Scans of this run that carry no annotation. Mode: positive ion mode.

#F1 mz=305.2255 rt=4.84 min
|Ion m/z|Abund|
|---:|---:|
|97.1036|46|
|137.0601|69|
|178.0756|56|
|181.1212|100|
|233.1452|41|
|234.0029|36|
|245.0188|44|
|249.7671|43|
|279.0546|47|
|282.1114|50|
|284.9496|36|
|289.1829|43|
|303.1396|36|
|303.3025|40|

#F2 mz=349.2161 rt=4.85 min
|Ion m/z|Abund|
|---:|---:|
|123.0488|63|
|164.0697|84|
|169.1194|70|
|175.1479|67|
|210.0432|100|
|249.1636|79|
|259.0193|88|
|263.2320|70|
|290.2211|72|
|302.9629|77|
|307.2455|68|
|313.1372|77|
|347.2089|86|
|347.2193|98|

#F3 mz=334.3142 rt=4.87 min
|Ion m/z|Abund|
|---:|---:|
|106.0714|37|
|117.1218|42|
|151.0969|46|
|239.2374|39|
|249.1887|39|
|260.0323|43|
|269.9513|39|
|275.0300|39|
|286.1367|43|
|295.1987|39|
|298.2084|40|
|298.2703|39|
|299.3091|42|
|316.2869|100|

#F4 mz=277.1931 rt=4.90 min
|Ion m/z|Abund|
|---:|---:|
|91.0549|78|
|168.0831|83|
|175.1636|76|
|196.0925|100|
|223.0528|66|
|233.1480|100|
|242.1456|64|
|250.1098|59|
|259.1440|66|
|259.2016|60|
|263.1446|10|
|267.1465|78|
|275.0826|52|

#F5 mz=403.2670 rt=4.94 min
|Ion m/z|Abund|
|---:|---:|
|109.0286|70|
|121.0414|61|
|231.1406|69|
|235.1546|100|
|323.2214|70|
|343.0404|80|
|368.2261|69|
|376.2815|67|
|377.0926|64|
|383.2933|66|
|388.2025|64|
|389.3561|58|
|401.2517|86|
|403.2672|84|

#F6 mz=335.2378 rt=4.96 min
|Ion m/z|Abund|
|---:|---:|
|107.0491|45|
|197.1165|42|
|221.1812|43|
|232.2887|48|
|239.1971|37|
|249.9967|53|
|280.9390|43|
|283.2218|45|
|301.1640|49|
|301.2434|39|
|305.8896|52|
|321.0177|55|
|333.1613|59|
|333.2054|100|

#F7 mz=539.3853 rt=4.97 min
|Ion m/z|Abund|
|---:|---:|
|131.0511|81|
|149.1388|74|
|191.1523|87|
|207.0569|78|
|213.1112|78|
|227.1161|76|
|229.1330|81|
|342.1932|100|
|429.1692|76|
|519.0147|79|
|519.3287|79|
|536.0588|82|
|536.3124|82|
|537.3989|76|

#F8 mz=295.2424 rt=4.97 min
|Ion m/z|Abund|
|---:|---:|
|81.0139|46|
|111.0808|33|
|133.0996|38|
|160.1333|100|
|161.1334|40|
|164.0006|47|
|177.0067|30|
|177.1709|39|
|178.1656|40|
|233.2208|29|
|237.1149|29|
|257.2419|29|
|293.1702|35|
|293.2441|90|

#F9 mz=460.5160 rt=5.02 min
|Ion m/z|Abund|
|---:|---:|
|147.0466|18|
|147.0924|20|
|157.0697|17|
|230.2483|100|
|238.1521|17|
|278.2075|19|
|293.2257|15|
|309.1355|19|
|313.1266|15|
|327.1659|16|
|333.2411|21|
|345.1635|17|
|398.2819|18|
|410.9673|16|

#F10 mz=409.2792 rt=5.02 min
|Ion m/z|Abund|
|---:|---:|
|143.8903|47|
|149.1001|53|
|167.0939|55|
|169.0961|57|
|173.0787|58|
|205.1572|59|
|280.1460|59|
|280.1960|49|
|348.9910|60|
|349.1830|100|
|350.9943|97|
|400.2422|52|
|407.2039|68|
|407.3187|56|

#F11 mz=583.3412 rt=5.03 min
|Ion m/z|Abund|
|---:|---:|
|115.0443|80|
|187.1129|79|
|224.0079|92|
|227.1283|79|
|260.0353|79|
|291.1913|77|
|363.1762|74|
|481.2807|70|
|524.0096|97|
|534.3464|68|
|535.2254|80|
|569.3007|71|
|580.3629|100|
|581.3439|91|

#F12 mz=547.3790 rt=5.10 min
|Ion m/z|Abund|
|---:|---:|
|186.9604|24|
|242.1332|24|
|245.1359|38|
|265.1369|24|
|339.1762|25|
|359.2437|100|
|387.2367|48|
|389.2503|29|
|509.3422|34|
|511.3226|42|
|529.3464|57|
|544.3276|25|
|545.3122|53|
|545.3444|29|

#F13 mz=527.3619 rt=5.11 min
|Ion m/z|Abund|
|---:|---:|
|131.0716|47|
|133.0889|51|
|177.1100|44|
|235.8113|64|
|285.0064|57|
|331.1841|50|
|383.9366|45|
|393.2457|44|
|423.1631|45|
|455.2509|43|
|465.0221|41|
|479.3092|41|
|525.2778|41|
|525.3267|100|

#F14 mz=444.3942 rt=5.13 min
|Ion m/z|Abund|
|---:|---:|
|121.0984|76|
|129.9849|76|
|136.0855|85|
|148.1223|74|
|165.1598|84|
|219.0672|81|
|240.2016|73|
|268.2503|81|
|286.0792|100|
|299.0095|84|
|305.1766|73|
|307.2661|77|
|384.1512|79|
|385.1961|84|

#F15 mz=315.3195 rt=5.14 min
|Ion m/z|Abund|
|---:|---:|
|119.0290|47|
|135.1192|47|
|165.1317|51|
|172.0798|47|
|200.0218|44|
|208.0805|56|
|213.0416|78|
|221.2227|44|
|227.1822|48|
|254.2510|100|
|255.2312|45|
|261.1790|61|
|263.2511|45|
|296.2937|44|

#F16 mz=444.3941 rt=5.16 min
|Ion m/z|Abund|
|---:|---:|
|107.0491|62|
|177.1260|63|
|179.0887|59|
|196.1064|62|
|229.1542|63|
|245.2273|59|
|246.1291|57|
|290.2954|66|
|309.2262|58|
|398.6947|75|
|399.3307|70|
|417.2196|59|
|441.2687|100|
|442.3518|62|

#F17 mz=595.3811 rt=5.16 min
|Ion m/z|Abund|
|---:|---:|
|123.0474|43|
|127.1126|40|
|175.1451|40|
|177.1127|83|
|225.1113|39|
|227.0593|57|
|280.1458|39|
|330.2686|39|
|332.7905|38|
|363.2217|39|
|378.1911|41|
|547.2814|38|
|593.2461|67|
|593.3329|100|

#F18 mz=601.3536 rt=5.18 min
|Ion m/z|Abund|
|---:|---:|
|132.1081|39|
|133.0659|42|
|155.1055|50|
|264.1236|42|
|345.9401|40|
|387.1761|40|
|397.2156|65|
|413.2140|53|
|476.9594|38|
|499.9164|42|
|514.1435|38|
|531.2916|46|
|583.3068|100|
|584.3131|39|

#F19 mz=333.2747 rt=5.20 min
|Ion m/z|Abund|
|---:|---:|
|110.0960|100|
|125.0924|48|
|126.0982|46|
|173.1345|58|
|189.1682|69|
|201.1406|46|
|215.1847|54|
|217.9875|47|
|260.1604|45|
|272.9380|47|
|273.2191|57|
|274.2250|55|
|276.1100|52|
|311.2486|47|

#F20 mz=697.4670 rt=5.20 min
|Ion m/z|Abund|
|---:|---:|
|122.1012|64|
|236.1292|69|
|265.1692|69|
|280.9623|79|
|309.0721|69|
|372.3044|66|
|394.2091|73|
|401.1899|73|
|418.3298|100|
|509.3129|76|
|523.3171|66|
|669.9464|91|
|679.3176|70|
|695.4606|93|

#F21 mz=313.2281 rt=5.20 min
|Ion m/z|Abund|
|---:|---:|
|77.9553|61|
|138.0974|64|
|149.0610|64|
|151.1089|52|
|155.1004|59|
|195.1071|68|
|230.1101|62|
|231.1104|84|
|249.2230|68|
|251.9637|57|
|273.1188|67|
|285.7863|67|
|293.1368|54|
|311.2521|100|

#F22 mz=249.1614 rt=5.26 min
|Ion m/z|Abund|
|---:|---:|
|122.0925|20|
|187.1429|36|
|189.1698|30|
|202.2402|35|
|205.1422|79|
|208.8248|50|
|214.1448|100|
|215.1499|38|
|217.0661|42|
|223.1599|39|
|224.1987|39|
|232.0737|38|
|247.0727|26|
|247.1384|23|

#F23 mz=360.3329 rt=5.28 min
|Ion m/z|Abund|
|---:|---:|
|115.0377|92|
|173.1361|72|
|205.1389|89|
|221.1310|72|
|241.2156|91|
|244.1596|77|
|250.0941|73|
|262.9993|100|
|269.8269|61|
|322.1956|70|
|322.8461|89|
|323.1823|70|
|341.3068|62|
|343.1844|73|

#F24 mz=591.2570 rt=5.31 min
|Ion m/z|Abund|
|---:|---:|
|125.0610|52|
|137.0623|100|
|149.0585|45|
|151.0746|42|
|203.1109|76|
|205.0800|39|
|247.0595|78|
|248.0632|70|
|267.0325|39|
|299.1779|42|
|327.1593|70|
|383.2894|49|
|437.2085|41|
|589.3347|44|

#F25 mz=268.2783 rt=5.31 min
|Ion m/z|Abund|
|---:|---:|
|97.1172|100|
|98.9774|89|
|107.9942|70|
|113.9984|96|
|125.0945|49|
|149.1290|91|
|154.1279|77|
|185.0090|72|
|201.0135|68|
|208.1263|100|
|243.0846|75|
|266.1130|81|

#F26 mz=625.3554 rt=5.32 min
|Ion m/z|Abund|
|---:|---:|
|161.0982|54|
|192.0725|54|
|193.1026|56|
|233.0052|65|
|257.1009|54|
|310.2349|100|
|337.2300|54|
|430.9192|64|
|440.1600|56|
|487.2541|54|
|548.3340|58|
|574.1113|56|
|623.1076|81|
|623.3857|79|

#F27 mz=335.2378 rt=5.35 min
|Ion m/z|Abund|
|---:|---:|
|107.9675|63|
|116.9905|63|
|135.0060|52|
|219.1794|100|
|243.0137|52|
|245.1247|59|
|291.1371|44|
|291.1982|60|
|297.2985|63|
|314.1360|65|
|316.2828|57|
|324.8088|59|
|333.1645|71|
|333.2051|99|

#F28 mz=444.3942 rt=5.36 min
|Ion m/z|Abund|
|---:|---:|
|147.0828|48|
|167.1402|49|
|197.1027|56|
|259.1570|55|
|287.1239|55|
|303.7462|52|
|351.1493|54|
|358.0407|55|
|377.9438|53|
|384.2077|49|
|391.2517|54|
|417.6712|53|
|441.2799|100|
|442.2629|52|

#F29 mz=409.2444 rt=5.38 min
|Ion m/z|Abund|
|---:|---:|
|159.1189|75|
|162.9804|69|
|207.0627|83|
|218.1228|90|
|227.8546|75|
|257.0435|80|
|264.2271|69|
|272.1398|100|
|281.1894|93|
|287.1136|69|
|343.7598|83|
|367.0244|76|
|373.2421|69|
|382.6899|93|

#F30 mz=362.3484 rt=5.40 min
|Ion m/z|Abund|
|---:|---:|
|112.8519|82|
|145.0912|66|
|165.0985|76|
|201.8386|66|
|203.0335|79|
|227.1974|73|
|236.1264|100|
|314.1592|87|
|319.1240|66|
|321.1964|94|
|322.0529|74|
|322.9393|77|
|324.7155|84|
|360.1866|66|

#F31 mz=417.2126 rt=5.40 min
|Ion m/z|Abund|
|---:|---:|
|91.0607|59|
|98.9755|59|
|119.0863|89|
|120.0779|48|
|127.1239|60|
|135.0823|52|
|267.8693|55|
|268.2668|56|
|282.2384|48|
|356.0665|52|
|379.3107|59|
|400.1507|58|
|415.1980|51|
|415.2345|100|

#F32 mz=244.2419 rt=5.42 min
|Ion m/z|Abund|
|---:|---:|
|95.0847|84|
|112.0290|82|
|132.9881|70|
|182.0734|85|
|183.1357|73|
|183.1763|93|
|189.1632|78|
|196.1068|94|
|212.1367|88|
|214.1064|85|
|225.1744|70|
|227.1961|100|
|232.1285|88|
|240.0787|90|

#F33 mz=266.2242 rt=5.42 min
|Ion m/z|Abund|
|---:|---:|
|112.9916|81|
|125.0593|63|
|133.1029|100|
|135.1194|75|
|153.1441|82|
|162.9679|49|
|174.9901|65|
|177.1263|89|
|197.1560|100|
|205.1460|74|
|221.1166|51|
|257.1013|65|
|262.2773|35|
|264.1629|65|

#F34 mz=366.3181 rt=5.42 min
|Ion m/z|Abund|
|---:|---:|
|123.1166|80|
|133.1029|100|
|263.0603|64|
|266.2500|57|
|275.1393|57|
|277.0969|58|
|287.1478|59|
|306.9807|70|
|307.2143|61|
|313.2044|81|
|329.2790|77|
|331.2210|67|
|347.3154|64|
|364.1826|74|

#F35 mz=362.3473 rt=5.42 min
|Ion m/z|Abund|
|---:|---:|
|143.0772|58|
|171.1052|53|
|177.0627|52|
|213.2686|50|
|217.1426|52|
|232.8021|62|
|249.1544|48|
|250.0914|57|
|267.2381|50|
|326.3280|73|
|328.1604|57|
|330.2511|50|
|344.3150|100|
|353.2448|52|

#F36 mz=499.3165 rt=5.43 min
|Ion m/z|Abund|
|---:|---:|
|113.0614|91|
|147.1191|70|
|195.0742|79|
|221.0486|71|
|221.0811|78|
|239.2438|100|
|245.1509|68|
|362.1915|78|
|363.1807|67|
|392.2171|84|
|435.3308|100|
|437.1979|73|
|492.3242|71|
|497.3211|68|

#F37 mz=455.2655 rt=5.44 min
|Ion m/z|Abund|
|---:|---:|
|81.9427|70|
|154.1331|70|
|164.9989|67|
|173.0787|79|
|233.1422|63|
|245.1528|73|
|301.1437|66|
|312.2083|63|
|314.1523|78|
|332.7437|100|
|385.3188|84|
|406.6901|66|
|452.1570|82|
|453.2071|72|

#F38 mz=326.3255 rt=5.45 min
|Ion m/z|Abund|
|---:|---:|
|121.0635|38|
|127.0365|41|
|167.1103|42|
|264.0689|30|
|271.2282|44|
|285.2842|100|
|286.2816|34|
|290.2313|30|
|302.0181|32|
|303.2852|47|
|307.2180|33|
|308.2894|43|
|309.1286|31|
|317.1648|38|

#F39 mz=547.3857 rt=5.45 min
|Ion m/z|Abund|
|---:|---:|
|161.0706|84|
|163.1839|79|
|219.0911|100|
|286.0829|82|
|302.9595|77|
|337.1982|81|
|384.2686|77|
|389.1841|75|
|390.9645|84|
|400.7084|84|
|442.1082|74|
|447.2616|93|
|532.3340|81|
|545.0171|79|

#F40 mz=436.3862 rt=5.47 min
|Ion m/z|Abund|
|---:|---:|
|180.0861|75|
|206.1046|84|
|210.1296|68|
|269.9545|72|
|273.2539|72|
|299.1301|98|
|305.1072|93|
|307.2697|95|
|311.9303|70|
|356.1115|77|
|361.1199|77|
|394.2094|100|
|396.1766|75|
|434.2655|81|

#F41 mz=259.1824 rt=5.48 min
|Ion m/z|Abund|
|---:|---:|
|105.0409|88|
|125.0925|51|
|130.9943|100|
|159.1215|42|
|161.0654|63|
|166.9806|68|
|196.9742|66|
|221.1459|49|
|223.0499|76|
|240.1154|64|
|242.9825|68|
|257.0946|58|
|257.1903|78|
|257.2549|78|

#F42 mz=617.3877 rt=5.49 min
|Ion m/z|Abund|
|---:|---:|
|105.0734|55|
|157.1095|45|
|241.1363|44|
|283.2797|43|
|301.2936|49|
|339.1117|43|
|340.1900|55|
|397.2228|48|
|417.8580|42|
|429.2480|100|
|430.2485|46|
|517.3252|42|
|581.3331|85|
|582.3691|65|

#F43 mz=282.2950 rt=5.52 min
|Ion m/z|Abund|
|---:|---:|
|113.0570|60|
|125.0924|56|
|147.1140|51|
|161.1057|68|
|178.8863|100|
|179.2032|55|
|219.1733|53|
|230.8020|61|
|243.2338|69|
|246.2381|59|
|247.1382|59|
|252.2830|56|
|267.0424|63|
|280.2324|61|

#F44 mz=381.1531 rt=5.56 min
|Ion m/z|Abund|
|---:|---:|
|103.0737|75|
|109.1014|75|
|159.1139|100|
|212.9835|77|
|241.1711|72|
|242.9669|70|
|273.1025|73|
|300.7153|68|
|310.1017|75|
|311.1715|68|
|321.9027|87|
|343.1217|67|
|362.2741|67|
|364.2617|70|

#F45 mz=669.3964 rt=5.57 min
|Ion m/z|Abund|
|---:|---:|
|132.1127|79|
|248.1168|77|
|273.2341|84|
|298.7377|77|
|374.3232|82|
|393.2576|81|
|409.2260|91|
|509.2727|79|
|514.3105|93|
|528.3416|77|
|534.3234|79|
|611.1734|81|
|630.4514|100|
|666.3689|84|

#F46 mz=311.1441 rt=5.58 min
|Ion m/z|Abund|
|---:|---:|
|142.9377|100|
|165.0985|27|
|169.1193|28|
|177.0280|44|
|211.1665|31|
|247.2447|25|
|270.1082|26|
|277.2091|32|
|284.1267|27|
|293.2136|28|
|293.8598|28|
|296.2938|32|
|309.1324|25|
|309.2065|28|

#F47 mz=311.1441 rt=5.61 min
|Ion m/z|Abund|
|---:|---:|
|101.9273|49|
|135.0405|42|
|142.9394|40|
|144.9329|47|
|156.0984|58|
|217.9142|44|
|227.0233|37|
|267.0392|59|
|275.1949|45|
|277.2190|49|
|291.1844|52|
|293.2197|100|
|295.2327|47|
|309.1422|61|

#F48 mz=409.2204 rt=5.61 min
|Ion m/z|Abund|
|---:|---:|
|99.0923|77|
|158.9658|73|
|167.0603|73|
|222.0256|65|
|223.1331|76|
|225.1561|68|
|251.2315|84|
|289.2046|85|
|312.1447|76|
|320.1164|74|
|350.1354|100|
|367.1311|90|
|380.7458|77|
|407.1914|66|

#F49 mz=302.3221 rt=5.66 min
|Ion m/z|Abund|
|---:|---:|
|93.9508|10|
|99.0825|11|
|133.0293|10|
|167.9439|10|
|254.2806|12|
|254.3070|10|
|255.2663|10|
|266.2887|12|
|267.2866|11|
|280.7092|15|
|284.2946|100|
|285.2968|26|
|292.0546|10|
|300.3307|17|

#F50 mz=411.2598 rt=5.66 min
|Ion m/z|Abund|
|---:|---:|
|151.8071|67|
|163.1482|85|
|174.1248|87|
|221.1341|71|
|238.2166|67|
|261.1856|100|
|262.9543|72|
|277.2225|72|
|321.1750|84|
|337.1469|72|
|365.7066|84|
|389.1996|71|
|395.1479|75|
|409.2262|89|

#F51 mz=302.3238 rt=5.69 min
|Ion m/z|Abund|
|---:|---:|
|104.0540|33|
|128.1514|33|
|129.1016|41|
|212.2350|30|
|226.2236|39|
|235.1062|36|
|237.0202|48|
|244.1349|30|
|261.1503|35|
|282.2799|47|
|284.1004|30|
|284.1272|44|
|284.2903|100|
|300.3251|55|

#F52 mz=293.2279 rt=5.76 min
|Ion m/z|Abund|
|---:|---:|
|106.9030|35|
|119.0877|37|
|141.1014|68|
|149.1380|40|
|156.1059|37|
|160.1346|100|
|170.8968|33|
|176.0682|35|
|181.1640|41|
|223.1153|37|
|227.9509|34|
|255.2265|33|
|274.2154|40|
|291.1945|59|

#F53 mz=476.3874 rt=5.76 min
|Ion m/z|Abund|
|---:|---:|
|92.8794|62|
|119.0877|59|
|218.1429|100|
|249.1101|57|
|255.2321|82|
|298.2152|60|
|318.2357|62|
|383.7380|61|
|402.8422|61|
|405.1942|67|
|415.3763|67|
|449.7352|58|
|458.7353|66|
|474.2948|81|

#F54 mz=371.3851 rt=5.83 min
|Ion m/z|Abund|
|---:|---:|
|133.0681|22|
|140.0795|26|
|161.1334|22|
|172.0510|22|
|256.1188|22|
|265.1270|28|
|268.2662|37|
|282.2794|100|
|283.2799|39|
|329.1806|22|
|351.1935|27|
|351.2378|21|
|355.6605|22|
|365.3218|31|

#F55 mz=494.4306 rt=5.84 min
|Ion m/z|Abund|
|---:|---:|
|122.0858|44|
|125.0002|34|
|156.0809|34|
|184.0790|100|
|205.0087|31|
|307.2415|44|
|349.6847|40|
|380.0508|31|
|422.2013|36|
|477.2634|31|
|477.3112|43|
|479.3220|31|
|492.2609|31|
|494.4272|52|

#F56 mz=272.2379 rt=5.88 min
|Ion m/z|Abund|
|---:|---:|
|113.1394|100|
|133.0819|65|
|149.0512|73|
|159.0862|52|
|167.1245|56|
|183.1702|52|
|188.0285|46|
|211.1980|70|
|211.9999|75|
|229.2203|70|
|233.1569|94|
|234.1334|84|
|245.0402|84|
|270.2715|73|

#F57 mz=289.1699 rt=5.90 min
|Ion m/z|Abund|
|---:|---:|
|95.0825|78|
|116.1095|63|
|149.0950|93|
|158.0137|76|
|161.0526|71|
|163.1530|66|
|171.0865|88|
|195.1182|75|
|233.0202|98|
|233.1114|80|
|239.1355|80|
|263.1992|100|
|266.1292|83|
|287.1963|95|

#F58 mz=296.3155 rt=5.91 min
|Ion m/z|Abund|
|---:|---:|
|103.0737|49|
|157.1069|48|
|157.9462|46|
|159.1188|65|
|161.1334|100|
|177.1603|46|
|193.1329|77|
|231.2011|48|
|237.2160|48|
|240.0596|67|
|259.2046|57|
|279.2359|52|
|285.1676|62|
|294.2097|60|

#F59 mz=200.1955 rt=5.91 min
|Ion m/z|Abund|
|---:|---:|
|109.1034|95|
|114.0919|53|
|141.9748|25|
|154.9691|9|
|157.0770|95|
|158.0012|67|
|158.9647|60|
|169.0754|100|
|177.0093|25|
|184.0979|87|
|184.9576|27|
|197.0940|98|

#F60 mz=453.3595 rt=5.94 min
|Ion m/z|Abund|
|---:|---:|
|81.8994|50|
|83.9052|57|
|149.0586|54|
|172.0955|57|
|172.1190|55|
|199.1502|52|
|311.2170|59|
|314.1731|58|
|355.1842|67|
|369.1411|67|
|405.1574|100|
|437.2004|64|
|450.2710|61|
|451.2891|95|

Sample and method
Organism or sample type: Homo sapiens
Acquired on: maXis
This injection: clinical group: healthy; method: electrospray ionization (positive), C18 reverse phase, maXis Impact; material: skin swab; extract: ethanol-water (1:1)
Study: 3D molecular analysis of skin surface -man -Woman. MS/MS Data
